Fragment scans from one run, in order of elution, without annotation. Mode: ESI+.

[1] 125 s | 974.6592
m/z;I(rel)
133.0843;9
177.1100;11
309.2780;134
331.1694;20
486.3427;14
531.2753;14
576.3177;19
693.3943;8
807.5313;13
939.6285;10
957.6335;686
974.6644;1000

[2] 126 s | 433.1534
m/z;I(rel)
57.0745;18
131.0766;9
147.1149;24
159.0821;10
165.0318;15
197.1398;5
215.1377;40
223.0405;9
223.0564;20
226.9851;6
244.9948;85
271.2112;13
279.1115;62
297.1189;27
305.1756;20
321.0262;159
335.1720;100
377.0864;323
433.1541;1000

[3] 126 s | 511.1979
m/z;I(rel)
86.1004;11
105.1124;8
184.0759;24
455.1292;314
455.1523;41
511.1949;1000

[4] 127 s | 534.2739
m/z;I(rel)
119.0851;19
147.0202;19
244.9965;66
321.0240;39
321.0429;34
335.1742;34
377.0911;217
433.1523;1000
474.1743;14
478.2134;19
489.2061;62
534.2739;605

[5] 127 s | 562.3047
m/z;I(rel)
74.0979;183
74.1055;40
433.1606;194
531.2592;286
562.3089;1000

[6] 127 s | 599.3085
m/z;I(rel)
69.0452;69
111.0920;26
119.0871;171
235.1417;13
237.1762;38
411.1872;109
495.1638;18
531.2700;549
531.2991;57
582.2452;160
599.3102;1000

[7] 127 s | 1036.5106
m/z;I(rel)
119.0851;43
133.0641;41
237.1642;23
253.1541;18
307.1219;53
397.2023;90
411.1713;57
433.1534;16
488.2332;33
489.2130;17
531.2736;1000
531.3050;103
548.2631;44
548.3045;504
548.3304;18
1036.5138;321

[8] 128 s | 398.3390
m/z;I(rel)
117.0664;8
119.0854;143
120.0898;93
133.0615;8
172.9949;10
201.0124;21
279.1119;12
296.1967;38
297.1945;94
299.1848;38
315.1557;39
338.2535;27
357.1919;110
363.3374;83
381.2250;114
381.3104;43
381.3352;14
398.3421;1000

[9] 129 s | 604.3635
m/z;I(rel)
74.0977;261
263.1248;20
531.2835;229
604.3605;1000

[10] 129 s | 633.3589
m/z;I(rel)
102.1279;60
103.0860;48
119.0908;21
377.1981;116
531.2964;22
573.4174;1000
591.4143;24
592.3868;31
633.3564;123

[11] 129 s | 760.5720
m/z;I(rel)
89.0616;90
133.0857;192
230.2485;72
547.3326;371
640.3413;473
664.3680;41
700.2906;84
700.3754;168
700.4292;453
751.9163;130
760.5641;1000

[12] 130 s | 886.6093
m/z;I(rel)
133.0843;20
309.2794;222
309.3026;10
554.2549;83
763.4996;32
826.5295;118
851.5942;51
869.5709;834
869.6241;69
886.6046;1000

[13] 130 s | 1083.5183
m/z;I(rel)
553.2551;1000
1083.5251;417

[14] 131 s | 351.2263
m/z;I(rel)
89.0563;12
89.0634;28
139.0134;12
143.1554;21
151.0896;36
151.1006;47
152.1021;47
155.0854;16
180.0612;12
250.0794;14
256.9026;7
291.1972;22
308.1571;46
309.1723;31
310.1672;632
333.9596;8
334.3029;75
351.2261;1000

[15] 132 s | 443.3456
m/z;I(rel)
147.1115;83
295.1945;370
301.2048;1000
319.2292;123
323.2222;62
383.2485;371
385.2301;135
399.1666;980
408.2605;695
425.3307;213

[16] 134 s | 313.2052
m/z;I(rel)
91.0562;972
121.0283;63
149.0233;1000
170.1137;50
205.0861;405
205.0956;55
295.1953;718

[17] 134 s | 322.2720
m/z;I(rel)
67.0582;86
77.0394;35
81.0701;18
93.0731;25
95.0879;102
105.0673;81
107.0918;41
119.0929;100
121.0932;29
121.1040;108
129.0695;30
135.1188;91
147.1162;24
151.1473;48
207.1405;57
221.0495;19
221.1555;97
239.1531;41
262.1789;85
262.9839;166
305.2449;769
322.2717;1000

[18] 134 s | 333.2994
m/z;I(rel)
139.1100;173
150.0621;359
232.1794;893
273.1046;968
291.2441;1000

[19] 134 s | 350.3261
m/z;I(rel)
85.1021;62
89.0612;283
100.1117;34
123.1202;75
133.0793;214
151.0953;1000
192.1357;94
271.9382;167
308.2125;59
315.2133;90
332.1719;92
333.0007;31
333.1913;31
333.2979;658
350.3221;501

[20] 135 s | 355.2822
m/z;I(rel)
59.0650;21
73.0496;31
102.0914;70
166.0752;47
212.1358;27
254.1725;44
295.1949;1000
296.1967;47
313.2056;65

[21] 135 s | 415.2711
m/z;I(rel)
88.1161;24
119.0866;231
293.0268;118
295.1954;1000
355.2096;130
415.2726;106

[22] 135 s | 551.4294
m/z;I(rel)
119.0864;433
135.0803;53
175.0605;61
237.1515;141
237.1721;35
238.1622;106
238.1774;35
310.1346;40
378.1009;45
387.1312;45
534.2555;318
534.2903;1000

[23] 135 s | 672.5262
m/z;I(rel)
89.0563;8
89.0657;25
133.0846;61
142.1352;21
459.2785;190
672.5210;1000

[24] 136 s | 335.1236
m/z;I(rel)
59.0623;7
144.0571;11
149.0241;67
159.0838;46
256.9630;138
274.9535;46
335.1263;1000

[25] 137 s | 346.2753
m/z;I(rel)
98.9849;542
107.0850;16
161.1331;15
163.0711;25
174.9916;286
175.1452;16
176.9888;136
185.0552;22
203.0693;17
209.1602;19
245.1398;25
250.9989;113
252.9960;294
297.1646;21
297.2528;27
305.2435;35
329.0049;1000
329.0803;94
329.0962;36
329.2161;14
329.2379;22
329.2524;22

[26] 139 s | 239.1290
m/z;I(rel)
59.0542;131
67.0553;49
77.0425;70
98.9763;35
105.0336;360
127.0516;192
138.0548;24
155.0493;212
163.0746;1000
169.1011;78
170.0832;137
197.0942;169
197.1215;113

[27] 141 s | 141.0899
m/z;I(rel)
55.0224;575
55.0600;49
81.0761;180
84.0832;162
95.0886;475
97.0654;942
100.1096;44
100.1188;89
123.0848;221
141.0891;1000

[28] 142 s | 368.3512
m/z;I(rel)
88.1149;57
127.0889;45
219.1566;30
219.1743;119
327.2259;1000

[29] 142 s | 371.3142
m/z;I(rel)
59.0621;827
275.1972;95
310.2662;101
311.2505;1000
311.2602;203

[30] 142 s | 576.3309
m/z;I(rel)
88.1126;14
119.0851;258
133.0600;22
133.0685;44
235.1420;58
263.1350;24
397.1942;60
411.1766;130
531.2706;576
576.3326;1000

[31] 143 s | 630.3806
m/z;I(rel)
69.0363;54
100.1202;129
119.0899;70
347.9786;120
504.9926;109
531.2692;372
535.0115;112
559.1752;115
570.1624;308
587.3307;78
630.3885;1000

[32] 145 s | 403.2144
m/z;I(rel)
321.2175;119
343.2099;185
403.2108;1000

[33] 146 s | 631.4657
m/z;I(rel)
101.1120;9
327.2265;482
532.2720;29
571.2961;40
571.3248;10
631.4612;1000

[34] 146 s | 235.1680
m/z;I(rel)
57.0711;891
179.1039;301
179.1171;752
193.0981;937
220.1166;1000

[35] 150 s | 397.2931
m/z;I(rel)
83.0507;54
119.0860;193
133.0658;51
263.1232;168
355.1034;83
397.2902;1000

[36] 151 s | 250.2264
m/z;I(rel)
84.0844;56
124.0849;765
166.1335;848
208.1482;89
208.1848;1000

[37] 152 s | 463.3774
m/z;I(rel)
73.0503;21
165.0944;153
275.2769;120
403.2129;812
403.2358;73
427.3589;1000
445.3615;346

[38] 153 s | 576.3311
m/z;I(rel)
119.0857;317
129.0566;15
133.0640;58
217.1205;13
235.1447;23
243.1014;15
261.1105;19
263.1291;118
277.1106;12
307.1165;37
397.1979;117
411.1790;61
529.5735;11
531.2720;1000
531.3237;11
576.3298;529

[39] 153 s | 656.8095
m/z;I(rel)
337.0236;25
338.0273;11
339.0280;13
394.0865;17
395.0892;12
470.1186;15
471.1206;18
525.1817;32
526.1838;33
527.1890;86
581.2399;96
582.2469;96
583.2464;349
637.3038;197
638.3148;17
639.3094;1000
640.3171;18
654.3309;30
656.8102;64

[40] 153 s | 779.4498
m/z;I(rel)
142.9356;20
143.1121;45
143.1540;1000
637.3124;93
659.2966;239
707.2327;43
717.3391;22
719.2945;175
735.3115;77
779.4402;99

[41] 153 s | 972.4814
m/z;I(rel)
525.1793;33
581.2415;183
637.3050;1000
638.3172;11
654.3307;253
972.4773;251

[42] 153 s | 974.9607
m/z;I(rel)
525.1831;41
581.2416;187
582.2446;38
583.2562;18
637.3042;1000
638.3067;175
639.3141;107
640.3151;58
641.3212;12
654.3308;180
655.3340;56
656.3395;27
659.2853;801
660.2887;19
966.4590;17
974.9581;759

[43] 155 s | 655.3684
m/z;I(rel)
337.0241;27
338.0275;13
393.0854;22
394.0904;18
470.1229;18
525.1812;31
526.1840;103
581.2424;92
582.2459;382
637.3047;62
638.3077;1000
639.3140;16

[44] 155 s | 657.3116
m/z;I(rel)
337.0188;27
339.0252;17
393.0865;28
394.0930;12
395.0943;15
471.1205;12
472.1140;13
525.1754;34
526.1937;24
527.1895;25
528.1690;13
528.1901;57
581.2361;128
582.2516;76
583.2502;92
584.2499;273
637.3036;305
638.3043;215
639.3109;98
640.3138;1000
654.3326;60
655.3337;44

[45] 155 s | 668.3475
m/z;I(rel)
337.0208;46
393.0916;38
413.0430;26
525.1647;22
525.1841;41
525.2042;15
581.2439;432
637.2996;1000
654.3409;184
659.2820;25
660.2645;25
661.3112;17
668.3554;275

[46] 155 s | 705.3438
m/z;I(rel)
69.0465;158
645.3049;343
705.3458;1000

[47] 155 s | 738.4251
m/z;I(rel)
60.0825;38
100.1176;43
101.0688;55
101.1086;163
102.0928;114
102.1290;750
393.0926;36
469.1210;53
525.1765;133
581.2388;548
637.3088;1000
659.2802;165
736.0547;33

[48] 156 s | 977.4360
m/z;I(rel)
583.2308;68
639.2974;53
659.2856;747
660.2968;216
661.2930;72
683.3894;73
977.4328;1000

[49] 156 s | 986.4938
m/z;I(rel)
581.2276;86
581.2433;129
637.3064;1000
654.3281;339
659.2941;137
660.2880;46
682.3198;47
682.3437;58
682.3735;597
986.4992;410

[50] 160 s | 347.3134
m/z;I(rel)
98.9838;406
139.0051;241
174.9920;196
227.0573;252
243.0562;193
249.1071;195
253.9985;384
264.1198;352
264.1686;201
264.2105;211
279.0958;310
286.9604;189
287.0164;230
287.0792;356
298.2488;256
305.1797;216
329.2069;202
329.2873;179
330.0080;1000
330.0774;337
330.1492;247
330.2693;495

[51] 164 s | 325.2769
m/z;I(rel)
88.1146;43
202.0411;66
223.1065;207
280.0959;77
308.2781;487
325.2729;1000

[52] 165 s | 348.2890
m/z;I(rel)
81.0699;37
98.9857;559
100.9899;41
113.0593;566
133.0963;94
139.0751;48
176.9900;210
227.9742;247
233.1551;188
252.9882;195
252.9988;228
313.2567;72
313.2730;145
331.0055;1000
331.2764;670

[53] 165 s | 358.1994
m/z;I(rel)
91.0550;42
135.0896;37
152.0597;54
167.0899;21
228.0966;72
229.0381;54
247.0486;25
256.9614;102
341.0949;1000
341.1219;29
358.2034;90

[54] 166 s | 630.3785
m/z;I(rel)
55.0582;12
69.0368;7
83.0900;15
100.1134;158
119.0865;115
133.0610;29
157.0948;9
235.1550;14
237.1569;8
263.1241;29
263.1410;6
355.0678;7
355.0837;7
397.2067;74
411.1796;74
496.1605;12
531.2755;496
570.1810;17
630.3810;1000

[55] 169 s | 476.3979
m/z;I(rel)
59.0621;30
88.1139;21
89.0584;21
133.0831;129
177.0941;163
177.1169;30
252.0550;18
299.2540;48
354.0510;63
355.0742;126
363.1810;170
369.1183;80
374.1917;65
400.3364;1000
418.3433;708
420.2370;23
441.3222;29
441.3329;106
459.2526;48
459.2775;90
459.3016;72
476.3939;755

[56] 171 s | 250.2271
m/z;I(rel)
84.0890;75
108.0847;16
124.0880;279
166.1371;372
167.1573;53
208.1475;67
208.1799;356
233.1076;16
250.2264;1000

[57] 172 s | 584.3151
m/z;I(rel)
107.0487;17
131.0477;37
144.0514;49
159.0804;270
175.0163;106
231.0875;49
253.1251;13
483.1959;214
539.2599;1000
540.2181;56
584.3090;913

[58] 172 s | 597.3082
m/z;I(rel)
59.0609;16
59.0670;28
455.1325;695
597.3021;1000

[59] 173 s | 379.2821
m/z;I(rel)
84.0810;19
154.9295;24
209.1264;21
214.9534;165
233.1105;30
237.1467;21
256.9655;28
257.0052;34
258.9586;52
259.0845;33
275.0151;49
278.1479;20
296.1672;57
296.1963;52
296.2226;19
316.9241;21
319.0109;21
319.0341;45
319.1176;31
319.1911;28
319.2261;28
379.2802;1000

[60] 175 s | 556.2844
m/z;I(rel)
159.0796;71
207.0308;138
209.0280;91
223.0630;176
224.0642;86
225.0604;160
266.9992;142
267.9990;103
268.9970;225
281.0500;146
282.0512;106
283.0500;222
343.0176;70
355.0711;283
356.0703;177
357.0668;857
371.1019;457
372.1034;252
373.0982;1000
431.0916;145
539.1450;125
539.2585;311

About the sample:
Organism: Homo sapiens
Dose: 1 uM
Method: positive ion mode
Time: 7 days
Material: white adipose tissue
Data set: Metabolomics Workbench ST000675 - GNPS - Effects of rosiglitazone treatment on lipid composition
